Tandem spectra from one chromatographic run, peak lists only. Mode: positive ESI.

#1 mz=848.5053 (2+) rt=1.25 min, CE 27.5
++++ >50% | 1656.909 1657.905
++ 5-20% | 133.084 184.211 1655.923 1658.886
+ <5% | 184.100

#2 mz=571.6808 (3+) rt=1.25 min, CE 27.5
++++ >50% | 133.086 372.322 643.424 683.658 809.446 838.413 935.136 956.742 1563.236
+++ 20-50% | 162.588 247.258 260.574 368.915 375.273

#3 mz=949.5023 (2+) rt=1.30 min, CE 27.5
++++ >50% | 949.512 1860.063 1861.062
++ 5-20% | 206.785 1862.043
+ <5% | 206.673

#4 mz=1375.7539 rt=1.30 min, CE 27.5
++++ >50% | 1375.770
++ 5-20% | 152.865
+ <5% | 112.896 114.893 152.851

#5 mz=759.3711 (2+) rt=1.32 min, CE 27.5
++++ >50% | 1479.796
+++ 20-50% | 759.379
++ 5-20% | 164.422 1480.798

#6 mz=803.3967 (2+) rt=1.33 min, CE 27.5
++++ >50% | 1567.849
+++ 20-50% | 803.405
++ 5-20% | 174.205 1568.845

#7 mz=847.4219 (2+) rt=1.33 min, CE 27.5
++++ >50% | 847.433 1655.901
+++ 20-50% | 1656.888
++ 5-20% | 183.989

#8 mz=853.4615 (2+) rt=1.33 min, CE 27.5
++++ >50% | 853.471
+ <5% | 1683.954 1684.956

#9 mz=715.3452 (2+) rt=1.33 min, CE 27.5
++++ >50% | 1391.744
+++ 20-50% | 715.352
++ 5-20% | 154.638 1392.740

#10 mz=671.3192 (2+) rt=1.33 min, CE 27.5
++++ >50% | 1303.691
++ 5-20% | 144.853 671.323 1304.695

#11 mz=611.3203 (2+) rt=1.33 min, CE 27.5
++++ >50% | 611.327
++ 5-20% | 897.499 897.998 1199.665
+ <5% | 89.060 133.086 1200.660

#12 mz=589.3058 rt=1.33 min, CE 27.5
++++ >50% | 589.314
+ <5% | 87.045 89.060 91.952 133.086

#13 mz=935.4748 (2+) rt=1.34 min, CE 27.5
++++ >50% | 1832.007
++ 5-20% | 203.556 1833.009
+ <5% | 1383.756 1830.989

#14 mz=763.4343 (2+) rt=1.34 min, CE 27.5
++++ >50% | 133.086 1125.120
+++ 20-50% | 349.184 393.210 437.236 481.264 525.288 569.313 1125.624 1243.689 1287.719 1288.717 1331.743 1332.747

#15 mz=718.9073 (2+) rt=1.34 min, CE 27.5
++++ >50% | 133.086
+++ 20-50% | 177.113 349.184 393.211 437.237 481.264 525.290 1058.578 1059.082 1111.612 1155.632 1199.663 1243.692 1287.709

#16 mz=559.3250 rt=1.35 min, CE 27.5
++++ >50% | 89.060 91.952
+++ 20-50% | 90.972 106.962 119.074 148.019 150.977 263.811 330.922 400.967 486.928

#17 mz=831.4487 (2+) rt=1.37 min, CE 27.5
++++ >50% | 831.458
+ <5% | 576.238 1639.929 1640.925

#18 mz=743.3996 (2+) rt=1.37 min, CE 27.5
++++ >50% | 743.406
+ <5% | 133.086 1463.824 1464.839

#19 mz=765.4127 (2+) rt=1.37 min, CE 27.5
++++ >50% | 765.419
+ <5% | 560.263 1507.850

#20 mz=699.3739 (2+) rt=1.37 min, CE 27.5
++++ >50% | 699.379
+ <5% | 133.086 1375.769 1376.763

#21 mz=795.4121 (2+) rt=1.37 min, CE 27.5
++++ >50% | 1551.875
+++ 20-50% | 795.419
++ 5-20% | 172.430 1552.875

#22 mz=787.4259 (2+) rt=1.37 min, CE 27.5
++++ >50% | 787.432
+ <5% | 1551.870

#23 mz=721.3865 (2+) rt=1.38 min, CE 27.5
++++ >50% | 721.393
+ <5% | 133.086 1419.799

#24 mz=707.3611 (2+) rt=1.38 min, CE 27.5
++++ >50% | 1375.770
+++ 20-50% | 707.367 1376.768
++ 5-20% | 152.863
+ <5% | 133.086 560.265

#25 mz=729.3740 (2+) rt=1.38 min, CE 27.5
++++ >50% | 1419.796
+++ 20-50% | 729.380 1420.792
++ 5-20% | 157.755
+ <5% | 561.268

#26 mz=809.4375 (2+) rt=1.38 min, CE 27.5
++++ >50% | 809.446
+ <5% | 1595.903

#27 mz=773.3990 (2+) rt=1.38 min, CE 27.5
++++ >50% | 1507.848
+++ 20-50% | 773.406 1508.849
++ 5-20% | 167.539
+ <5% | 743.905

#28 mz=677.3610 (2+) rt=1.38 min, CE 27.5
++++ >50% | 677.366
++ 5-20% | 561.267
+ <5% | 133.086 560.265 1331.745 1332.745

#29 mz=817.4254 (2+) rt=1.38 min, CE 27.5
++++ >50% | 817.434 1595.901
+++ 20-50% | 1596.896
+ <5% | 177.323

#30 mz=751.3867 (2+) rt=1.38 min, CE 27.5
++++ >50% | 1463.823 1464.825
+++ 20-50% | 751.393
++ 5-20% | 133.084 162.647 162.758 560.264 576.237 1465.820
+ <5% | 177.112 578.237 694.154

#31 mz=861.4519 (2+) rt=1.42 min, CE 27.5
++++ >50% | 861.459 1683.954
+++ 20-50% | 1684.942
++ 5-20% | 187.106
+ <5% | 346.009

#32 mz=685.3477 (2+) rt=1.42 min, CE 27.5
++++ >50% | 1331.743
+++ 20-50% | 685.353 1332.745
++ 5-20% | 133.084 147.971
+ <5% | 177.111 539.287

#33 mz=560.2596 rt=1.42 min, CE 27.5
++++ >50% | 560.264
++ 5-20% | 62.251
+ <5% | 91.950

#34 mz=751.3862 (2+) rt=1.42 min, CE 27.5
++++ >50% | 1463.822
+++ 20-50% | 751.393 1464.824
++ 5-20% | 133.086 162.647
+ <5% | 577.240

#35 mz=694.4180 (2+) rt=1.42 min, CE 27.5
++++ >50% | 133.086 576.238
+++ 20-50% | 177.113
++ 5-20% | 111.044 113.060 131.071 155.071 195.123 199.097 239.150 560.263 578.238 1348.715 1349.727

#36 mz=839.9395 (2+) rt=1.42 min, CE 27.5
++++ >50% | 839.947 1639.933 1640.928
++ 5-20% | 182.326 1641.908
+ <5% | 133.084 182.215

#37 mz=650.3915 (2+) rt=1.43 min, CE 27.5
++++ >50% | 133.086 576.238
+++ 20-50% | 177.113 592.212
++ 5-20% | 91.953 99.044 111.044 113.060 131.071 155.070 195.123 239.149 1260.644 1261.682

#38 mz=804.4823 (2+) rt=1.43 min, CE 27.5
++++ >50% | 133.086 1568.853 1569.854
+++ 20-50% | 177.113
++ 5-20% | 111.044 131.070 155.070 175.097 221.139 283.177 327.203 576.242 1567.822 1570.855

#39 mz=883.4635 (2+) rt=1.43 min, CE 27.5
++++ >50% | 883.471 1727.981
+++ 20-50% | 1728.978
++ 5-20% | 502.260 520.273
+ <5% | 191.983 192.000 324.002 367.994 413.266 484.249 538.282 560.266 576.241

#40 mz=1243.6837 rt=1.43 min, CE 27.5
++++ >50% | 1243.689
+ <5% | 87.017 91.953 96.948 138.179 351.117 355.844 359.076 468.492 541.682

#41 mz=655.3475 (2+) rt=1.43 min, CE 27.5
++++ >50% | 655.353
++ 5-20% | 133.086
+ <5% | 91.950 91.956 95.049 111.045 113.061 155.071 177.113 195.124 243.123 331.175 964.029 1287.724

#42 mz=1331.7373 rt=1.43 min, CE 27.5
++++ >50% | 91.952 148.084
+++ 20-50% | 157.002 362.014 567.751 905.030

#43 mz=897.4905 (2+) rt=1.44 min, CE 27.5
++++ >50% | 897.499
+ <5% | 133.086 146.754 177.112 239.371 251.505 314.468 323.261 467.835 560.265 561.268 575.660 1017.303 1771.999

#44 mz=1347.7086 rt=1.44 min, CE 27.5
++++ >50% | 1347.718
+ <5% | 101.100 104.944 228.951 466.726 481.305 568.287 774.440 895.136 948.131 1314.523

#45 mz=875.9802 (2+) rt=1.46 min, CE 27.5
++++ >50% | 875.985
++ 5-20% | 576.239
+ <5% | 133.086 158.202 160.985 290.291 323.622 337.061 479.270 560.266 561.268 587.672 883.869 1446.440

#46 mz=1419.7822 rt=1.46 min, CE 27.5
++++ >50% | 1419.796
+ <5% | 139.072 314.870 379.284 474.118 1243.980

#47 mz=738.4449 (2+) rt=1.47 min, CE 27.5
++++ >50% | 133.086
+++ 20-50% | 177.113
++ 5-20% | 111.044 113.060 131.071 137.060 155.071 239.149 283.176 327.203 1436.782 1437.779
+ <5% | 195.124 199.097

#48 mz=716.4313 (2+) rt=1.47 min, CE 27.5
++++ >50% | 133.086
+++ 20-50% | 177.113
++ 5-20% | 111.044 113.060 131.071 137.060 155.071 175.097 239.149 283.177 1392.751
+ <5% | 243.124 375.203 1393.715

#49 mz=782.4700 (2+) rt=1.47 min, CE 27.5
++++ >50% | 133.086
+++ 20-50% | 177.113
++ 5-20% | 111.044 113.060 131.070 137.060 155.070 283.176 327.202 371.229 375.201 1524.828 1525.842
+ <5% | 331.175

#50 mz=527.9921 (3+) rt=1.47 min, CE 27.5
++++ >50% | 148.005 348.707 470.661 486.269 487.270 496.151 516.371 566.481 584.446 933.778 1021.089 1430.243
+++ 20-50% | 156.412 215.833

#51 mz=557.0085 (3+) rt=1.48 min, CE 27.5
++++ >50% | 521.237 539.246
+++ 20-50% | 165.975 430.243 432.246 503.231 520.235
++ 5-20% | 348.579 414.235 431.243 481.717 538.252 738.570 1276.384

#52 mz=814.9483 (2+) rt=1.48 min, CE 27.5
++++ >50% | 133.086 497.238 560.266 1347.709 1391.747 1435.771
+++ 20-50% | 409.183 453.212 541.264 585.290 629.315 755.355 1259.669 1479.792

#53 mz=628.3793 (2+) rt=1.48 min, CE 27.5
++++ >50% | 89.060 560.265
+++ 20-50% | 133.086
++ 5-20% | 87.044 91.952 177.112
+ <5% | 111.044 112.630 127.775 239.150 253.109 407.467 450.654 772.141

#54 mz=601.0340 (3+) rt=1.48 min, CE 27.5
++++ >50% | 133.086 560.264
+++ 20-50% | 159.931 177.112 182.633 188.186 282.055 376.027 379.275 534.499 680.190 740.268 976.205

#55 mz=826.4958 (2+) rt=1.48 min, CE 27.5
++++ >50% | 133.086
+++ 20-50% | 177.113 1613.882
++ 5-20% | 131.070 155.070 175.097 243.123 576.238 1612.866 1614.880
+ <5% | 195.124 283.175 408.326 598.319

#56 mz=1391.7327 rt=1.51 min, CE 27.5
++++ >50% | 1391.743
++ 5-20% | 132.274 339.477 359.612 461.258 1149.510

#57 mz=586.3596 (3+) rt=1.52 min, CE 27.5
++++ >50% | 133.086 157.442 183.064 285.122 290.274 300.145 312.491 569.250 570.868 789.905
+++ 20-50% | 124.399 129.905 144.819

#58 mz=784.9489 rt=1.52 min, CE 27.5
++++ >50% | 89.060 91.950 133.086
+++ 20-50% | 569.310
++ 5-20% | 62.896 66.941 76.027 78.067 89.065 163.020 502.766 575.407

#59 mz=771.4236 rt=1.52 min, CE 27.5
++++ >50% | 89.060 91.950 133.086
+++ 20-50% | 63.050 67.915 164.045

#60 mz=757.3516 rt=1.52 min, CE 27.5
++++ >50% | 757.357
+++ 20-50% | 89.060 91.948 91.954
++ 5-20% | 62.980 104.097 108.874 118.847 156.115 179.150 228.815 263.329 424.229 537.581

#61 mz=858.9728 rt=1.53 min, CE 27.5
++++ >50% | 89.060 91.951
+++ 20-50% | 108.860 231.839 455.668 522.616 531.627

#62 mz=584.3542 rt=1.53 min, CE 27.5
++++ >50% | 89.060 91.951 133.087
+++ 20-50% | 59.923 70.054 138.943 149.869 334.161

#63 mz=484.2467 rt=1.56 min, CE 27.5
++++ >50% | 148.004
+++ 20-50% | 91.950 466.287
++ 5-20% | 91.954 184.075

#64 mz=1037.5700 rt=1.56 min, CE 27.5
++++ >50% | 484.248 502.262 504.276 520.272 538.281
+++ 20-50% | 91.950 148.004 395.260 413.266 522.286
++ 5-20% | 226.968 245.173 462.501 471.733

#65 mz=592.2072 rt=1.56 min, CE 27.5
++++ >50% | 592.214
+++ 20-50% | 91.950
++ 5-20% | 91.956 251.176 316.755

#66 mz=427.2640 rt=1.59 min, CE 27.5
++++ >50% | 427.268
+ <5% | 91.952

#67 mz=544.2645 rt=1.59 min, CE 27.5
++++ >50% | 544.269
+ <5% | 62.991 91.949 91.954 130.876 137.914

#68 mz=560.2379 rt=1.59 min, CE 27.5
++++ >50% | 104.107 184.074
+++ 20-50% | 76.876 89.060 91.952 254.179 299.120

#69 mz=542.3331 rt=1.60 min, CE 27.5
++++ >50% | 104.107 184.074
+++ 20-50% | 91.953
++ 5-20% | 51.895 91.948 159.201

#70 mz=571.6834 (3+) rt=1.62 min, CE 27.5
++++ >50% | 136.476 277.672 298.476 313.365 333.550 356.628 383.091 608.441 616.377 633.787 779.462 879.769 894.745 987.264

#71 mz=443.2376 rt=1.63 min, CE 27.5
++++ >50% | 443.241
++ 5-20% | 68.058 82.096 91.951
+ <5% | 54.934

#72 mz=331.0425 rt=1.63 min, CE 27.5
++++ >50% | 243.066 287.056
+++ 20-50% | 91.949 91.955 225.055 269.045 305.066 331.046
++ 5-20% | 56.965 118.046 199.077 261.076 310.345 311.870

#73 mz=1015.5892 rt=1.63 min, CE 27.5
++++ >50% | 462.269 464.286
+++ 20-50% | 91.951 337.253
++ 5-20% | 110.936 149.176 412.181 491.591 736.658 783.160 786.601

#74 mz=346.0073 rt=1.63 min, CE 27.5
++++ >50% | 232.064 302.032
+++ 20-50% | 91.953 115.124 140.896 176.919

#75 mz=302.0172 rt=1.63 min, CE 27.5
++++ >50% | 227.119 270.124
++ 5-20% | 158.061
+ <5% | 91.951 112.100 201.067 261.147

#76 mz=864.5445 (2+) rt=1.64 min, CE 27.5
++++ >50% | 133.086 323.259 1660.839
+++ 20-50% | 127.609 152.262 155.354 193.617 428.130 648.290 649.622

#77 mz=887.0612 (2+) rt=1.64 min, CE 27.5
++++ >50% | 133.086 323.258 732.498 916.960 1644.923
+++ 20-50% | 143.158 198.990 225.934 229.309 281.684 286.935 329.813 342.174 554.676

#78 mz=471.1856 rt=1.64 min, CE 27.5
++++ >50% | 219.175 235.090
+++ 20-50% | 253.101
++ 5-20% | 91.948 91.954 120.082 146.061 239.161
+ <5% | 91.959 158.886 355.011 374.952 418.402

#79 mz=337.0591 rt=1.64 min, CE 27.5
++++ >50% | 337.063
+++ 20-50% | 204.025 209.133
++ 5-20% | 132.004 203.076 221.088 227.145 247.069 279.057 319.243
+ <5% | 91.953 146.019 174.798 287.225

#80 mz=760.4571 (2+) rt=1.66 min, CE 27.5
++++ >50% | 133.086
++ 5-20% | 113.060 168.159 175.098 177.113 183.538 199.097 257.207 828.315 1284.309

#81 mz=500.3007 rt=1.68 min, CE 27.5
++++ >50% | 91.950 125.931 221.175 265.113

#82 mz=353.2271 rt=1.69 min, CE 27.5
++++ >50% | 353.231
+ <5% | 86.096 91.951 225.110 259.021 306.700 309.038

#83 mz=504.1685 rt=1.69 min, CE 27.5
++++ >50% | 146.061 148.004 267.081
+++ 20-50% | 486.267
++ 5-20% | 91.950 125.015 175.087 203.120 238.099 361.252 504.173
+ <5% | 53.986 90.970 114.916

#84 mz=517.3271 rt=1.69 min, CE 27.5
++++ >50% | 53.482 77.776 91.950 118.325 125.395 297.505

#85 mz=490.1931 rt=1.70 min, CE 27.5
++++ >50% | 91.950 238.782
+++ 20-50% | 52.011 67.098 91.955 280.265 330.752

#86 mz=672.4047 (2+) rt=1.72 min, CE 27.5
++++ >50% | 133.086
+++ 20-50% | 102.980 149.231 192.048 1125.365

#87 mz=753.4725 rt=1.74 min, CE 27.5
++++ >50% | 753.479
++ 5-20% | 82.100 89.060 91.951 94.075 133.087 198.921 303.367 676.040 695.230

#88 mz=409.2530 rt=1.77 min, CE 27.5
++++ >50% | 409.257
+ <5% | 91.951 297.129 335.221

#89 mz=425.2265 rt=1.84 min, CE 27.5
++++ >50% | 91.952 95.049 168.980 177.979 211.818 359.752
+++ 20-50% | 53.953

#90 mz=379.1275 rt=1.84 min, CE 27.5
++++ >50% | 91.950 309.170
+++ 20-50% | 56.062 220.893 254.294

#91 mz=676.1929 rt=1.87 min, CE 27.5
++++ >50% | 57.034 91.950 93.010
+++ 20-50% | 85.065 107.026 113.059 294.814
++ 5-20% | 83.049 91.955 121.005 227.132 361.388

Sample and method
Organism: Mus musculus
MS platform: Thermo Q Exactive Orbitrap
Material: blood plasma
Medium: high-fat diet
Treatment: dimethyl fumarate
Sample: chromatography: Reversed phase; Thermo Acclaim C30 (150 x 2.1mm,3um); diet: HFD; sample source: Plasma
Project: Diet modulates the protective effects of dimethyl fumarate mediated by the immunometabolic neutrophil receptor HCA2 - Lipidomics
